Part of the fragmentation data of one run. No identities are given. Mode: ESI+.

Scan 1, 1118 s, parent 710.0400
309.279;9999
115.087;8227
537.531;4421
536.542;3064
523.469;2739
379.333;2705
310.282;2112
397.342;1808
419.363;1711
538.530;1673
420.360;1141
437.374;992
299.258;961
311.289;906

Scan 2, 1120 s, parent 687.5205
309.279;9999
310.283;2649
521.530;1512
133.086;875
311.293;769
549.510;545
97.102;530
95.086;458
523.504;365
109.102;355
177.112;342
299.258;201

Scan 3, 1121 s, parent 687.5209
309.279;9999
310.282;2419
133.086;1014
311.291;801
97.102;425
95.086;378
177.112;358
547.512;294

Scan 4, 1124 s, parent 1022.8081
283.263;9999
309.279;8183
310.282;2005
284.267;1919
632.549;298
184.073;298
91.074;271
543.692;267
877.585;265
952.323;259
222.223;251
320.887;236
609.263;230
342.964;207

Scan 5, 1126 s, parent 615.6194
615.620;9999
613.625;226
309.280;216
85.102;187
389.390;181
95.086;175
278.284;158
89.060;157
57.071;153
341.307;151
97.102;136
83.086;136
518.966;133
71.087;131

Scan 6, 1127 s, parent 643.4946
309.279;9999
641.635;2431
310.282;2311
133.086;901
311.294;734
89.060;676
520.510;382
502.496;334
177.112;284
95.086;279
135.117;275
121.101;205
264.269;205
518.496;203

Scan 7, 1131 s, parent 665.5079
309.279;9999
310.282;2702
311.294;1130
115.087;711
133.086;645
278.284;612
351.301;497
95.086;419
109.102;332
532.510;306
177.113;293
97.102;290

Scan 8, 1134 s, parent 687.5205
309.279;9999
310.282;2159
311.294;1219
133.086;669
685.656;566
653.635;279
109.102;261
97.102;250
606.543;242
307.263;216
195.004;211
655.644;203

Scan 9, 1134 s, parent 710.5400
115.087;9999
309.279;9730
523.469;9501
537.531;7851
536.539;5737
379.331;3598
538.531;3449
419.364;2658
310.282;2502
397.344;1899
299.258;1765
437.373;1130
311.294;590
380.321;542

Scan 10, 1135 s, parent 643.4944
309.279;9999
641.635;7045
310.282;2278
311.292;829
133.086;804
89.060;684
520.510;665
502.492;411
95.086;329
97.102;268
353.306;245
121.102;241
613.602;226
109.102;223

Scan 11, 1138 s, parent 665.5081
309.279;9999
310.283;2264
311.293;1194
278.285;1071
133.086;823
115.087;594
95.086;396
552.540;376
279.287;372
264.269;333
493.497;323
632.494;319
177.113;209
551.542;207

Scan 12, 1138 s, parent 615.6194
615.620;9999
309.279;269
389.388;250
92.092;214
57.071;186
135.117;154
97.102;125
71.086;119
222.943;112

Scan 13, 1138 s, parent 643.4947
309.279;9999
310.282;2119
311.293;1076
133.086;778
89.060;720
520.508;674
502.496;551
641.635;411
389.389;394
92.091;371
95.086;345
177.112;344
500.485;330
613.605;292

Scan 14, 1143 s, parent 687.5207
309.279;9999
310.282;2323
521.529;1161
311.292;1123
655.650;803
549.528;724
133.086;697
109.101;300
656.650;292
653.643;279
97.102;263
177.111;249
195.004;230
95.086;226

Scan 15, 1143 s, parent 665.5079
309.279;9999
310.283;2392
311.294;1201
133.086;1190
278.285;1027
279.288;508
95.086;477
115.087;448
109.102;447
97.102;443
532.508;421
551.538;231
495.268;202

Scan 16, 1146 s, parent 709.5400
537.533;9999
115.087;9560
536.541;9198
309.278;7319
379.331;3564
538.531;3391
419.365;2344
310.282;1881
397.343;1719
566.523;1434
299.258;1256
311.294;1120
437.373;1116
313.274;998

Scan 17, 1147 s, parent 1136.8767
309.279;9999
310.282;2754
311.292;1056
89.061;268
353.303;232

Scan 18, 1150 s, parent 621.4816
309.279;9999
310.282;2553
311.293;1001
133.086;848
89.061;631
92.091;377
95.086;365
177.112;325
121.102;283

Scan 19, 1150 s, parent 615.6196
615.620;9999
92.084;433
327.289;291
57.071;274
85.102;240
81.071;236
83.086;231
458.740;227
111.117;212
97.102;187
309.279;171
78.019;147

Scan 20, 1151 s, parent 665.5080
309.279;9999
310.282;2178
278.284;1564
311.295;1559
133.086;850
279.288;680
551.542;642
552.539;624
115.087;344
97.102;313
493.496;311
95.086;281
532.509;275
632.494;265

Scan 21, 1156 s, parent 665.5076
309.279;9999
310.282;2536
278.284;1863
311.295;1650
279.288;854
133.086;821
551.540;788
532.510;760
95.086;432
264.268;348
123.117;342
177.113;342
135.117;333
552.539;323

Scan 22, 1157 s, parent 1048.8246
309.279;9999
310.282;2773
311.294;1067
312.298;255

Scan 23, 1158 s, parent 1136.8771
309.279;9999
310.283;2396
311.292;1110
353.306;298

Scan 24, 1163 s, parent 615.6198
615.621;9999
92.092;604
89.060;472
97.102;432
309.276;373
57.071;306
317.938;298
446.384;289
85.102;277

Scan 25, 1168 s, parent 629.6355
629.635;9999
92.084;330
85.102;186
389.392;181
109.101;180
309.280;160
95.086;138
475.687;135
69.071;132
283.263;130
111.117;130
71.086;129
83.086;127
89.060;119

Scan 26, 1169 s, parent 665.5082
309.279;9999
310.283;2607
278.284;2524
311.293;1461
551.543;1246
532.507;678
92.092;575
133.086;547
95.087;491
663.533;472
279.288;452
97.102;442
632.486;426
264.268;420

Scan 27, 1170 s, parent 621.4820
309.279;9999
310.283;2051
311.294;1644
452.410;796
133.086;782
95.086;456
89.060;396
92.092;385
439.411;330
109.102;293
522.524;274
97.102;255
264.268;226
353.302;223

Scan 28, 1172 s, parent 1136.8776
309.279;9999
310.282;2527
311.294;1356

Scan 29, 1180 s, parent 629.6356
629.635;9999
283.264;379
309.278;359
71.086;261
57.071;260
428.419;259
95.086;239
71.056;205
111.118;201
327.290;198
209.256;195
101.107;189

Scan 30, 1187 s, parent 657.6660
657.666;9999
85.102;134
417.421;126
71.086;92
271.076;83
377.232;82
238.166;80
416.813;74
309.280;70
57.071;70
102.879;67
170.199;67
63.961;66

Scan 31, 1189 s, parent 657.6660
657.666;9999
417.422;200
92.084;100
403.406;98
401.389;89
309.278;84
85.102;73
59.050;64
57.035;59
627.622;56
392.990;50

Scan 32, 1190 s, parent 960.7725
309.279;9999
310.283;2436
195.003;1470
311.292;500
851.241;323
409.027;303
143.127;282
286.115;280
292.987;278
224.946;278
213.178;261
71.077;232
73.879;229

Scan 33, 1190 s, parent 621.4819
309.279;9999
310.281;2407
133.086;1372
311.293;1282
92.083;587
264.269;581
89.060;534
121.101;355
452.412;330
359.287;329
95.086;328
116.850;322

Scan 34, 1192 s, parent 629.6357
629.634;9999
95.086;457
97.101;415
309.281;396
57.071;370
111.117;367
85.102;353
358.213;352
81.071;326
268.041;321

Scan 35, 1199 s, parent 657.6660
657.666;9999
403.409;153
417.420;111
71.086;97
89.060;95
238.750;89
85.102;88
219.074;83

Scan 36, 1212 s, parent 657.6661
657.667;9999
417.422;209
143.094;142
81.071;130
174.209;128
351.842;124
217.812;123
180.952;111

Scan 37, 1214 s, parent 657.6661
657.666;9999
92.084;179
59.050;120
71.086;117
417.423;115
199.820;105
301.770;104
95.086;95
57.071;88
120.899;82

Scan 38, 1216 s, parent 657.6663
657.666;9999
655.650;749
383.315;135
417.419;115
160.206;101
433.180;87
366.817;87
425.270;87
108.070;86
58.940;85
360.311;85
65.906;80

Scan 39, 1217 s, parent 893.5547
539.244;9999
540.243;4106
355.321;2654
184.073;2280
92.091;1494
634.608;1111
195.003;890
95.086;677
451.044;666
219.786;584
83.087;576
431.090;554
353.305;552
356.903;517

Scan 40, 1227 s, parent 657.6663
657.665;9999
57.071;297
602.638;231
582.892;195
109.023;164
85.987;158
71.086;157

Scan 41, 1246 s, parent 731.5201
195.003;9999
184.074;6508
92.091;3650
307.227;2990
115.087;1697
71.087;1535
57.071;1280
289.218;1134
625.720;1064
537.530;978
558.527;878
699.182;866
168.080;864
584.993;846

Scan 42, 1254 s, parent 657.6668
657.665;9999
92.084;1600
223.225;603
626.236;601
193.136;576
102.017;567

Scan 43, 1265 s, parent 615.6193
615.623;9999
599.586;3195
71.087;678
101.062;662
83.086;643
175.859;640
310.045;623
92.893;547
54.896;511

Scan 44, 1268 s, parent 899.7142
184.074;9999
621.583;3598
622.585;2466
831.698;2278
638.608;1302
863.707;1213
864.723;1207
832.702;1069
639.615;1044
477.306;854
780.070;792
382.345;627
547.236;626
711.682;611

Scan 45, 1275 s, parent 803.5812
184.074;9999
631.565;2474
523.509;1011
283.019;860
92.083;767
85.102;700
81.031;500
632.569;498
290.043;481

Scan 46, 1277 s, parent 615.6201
615.621;9999
599.587;2287
92.092;984
125.071;621
217.240;443
277.110;428
299.201;419
219.909;414
101.078;389

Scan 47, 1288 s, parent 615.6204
615.621;9999
92.084;892
599.591;680
361.319;627
379.330;564
600.590;525
425.196;438
71.086;417
125.071;412
146.899;390
191.094;386
214.747;359
65.039;342

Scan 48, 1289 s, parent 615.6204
615.621;9999
92.084;1380
599.586;896
125.071;832
613.167;627
71.087;581
123.117;540
379.335;483
477.796;425
152.931;420
351.148;410
133.086;404
119.065;374

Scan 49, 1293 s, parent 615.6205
615.621;9999
599.581;815
125.071;753
361.322;637
389.806;594
185.173;592
471.053;530
499.001;527
81.071;508
105.871;481
98.939;455
92.083;426
73.969;410

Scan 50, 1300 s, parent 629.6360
629.637;9999
613.611;5449
614.603;2917
509.141;763
176.173;710
369.114;698
296.961;664
221.120;632
51.033;487

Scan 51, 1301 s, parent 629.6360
629.635;9999
613.602;4299
614.606;2683
92.091;1604
111.118;592
592.860;559
109.147;516
125.070;485
144.093;454
157.090;449

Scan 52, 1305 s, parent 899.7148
184.074;9999
92.084;2837
831.696;1240
864.728;817
478.791;751
572.296;665
200.843;637
148.092;587
93.989;583

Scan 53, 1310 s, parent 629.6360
629.634;9999
613.602;2267
576.435;320
156.045;306

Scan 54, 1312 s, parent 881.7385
184.074;9999
591.260;1030
849.716;891
92.083;386
185.078;359
850.725;325
109.101;320
660.483;253
507.675;246
86.096;231
125.836;230
163.802;224

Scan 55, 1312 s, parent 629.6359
629.636;9999
613.601;2780
614.603;382
109.102;372
143.016;370
352.229;351
603.975;348
139.094;339
189.028;327
235.907;324
177.113;300
82.890;295

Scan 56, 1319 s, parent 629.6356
629.635;9999
614.605;1838
613.605;1804
475.068;625
505.183;515
81.071;484
145.003;442

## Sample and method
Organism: Theonella swinhoei
Acquired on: Q Exactive
Preparation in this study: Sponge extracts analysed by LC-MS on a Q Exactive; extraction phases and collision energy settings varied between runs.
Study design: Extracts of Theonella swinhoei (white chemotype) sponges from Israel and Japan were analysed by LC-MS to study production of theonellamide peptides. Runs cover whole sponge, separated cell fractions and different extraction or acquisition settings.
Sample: extract: 2-phase extraction
Title: Theonella swinhoei (white chemotype)
Accession: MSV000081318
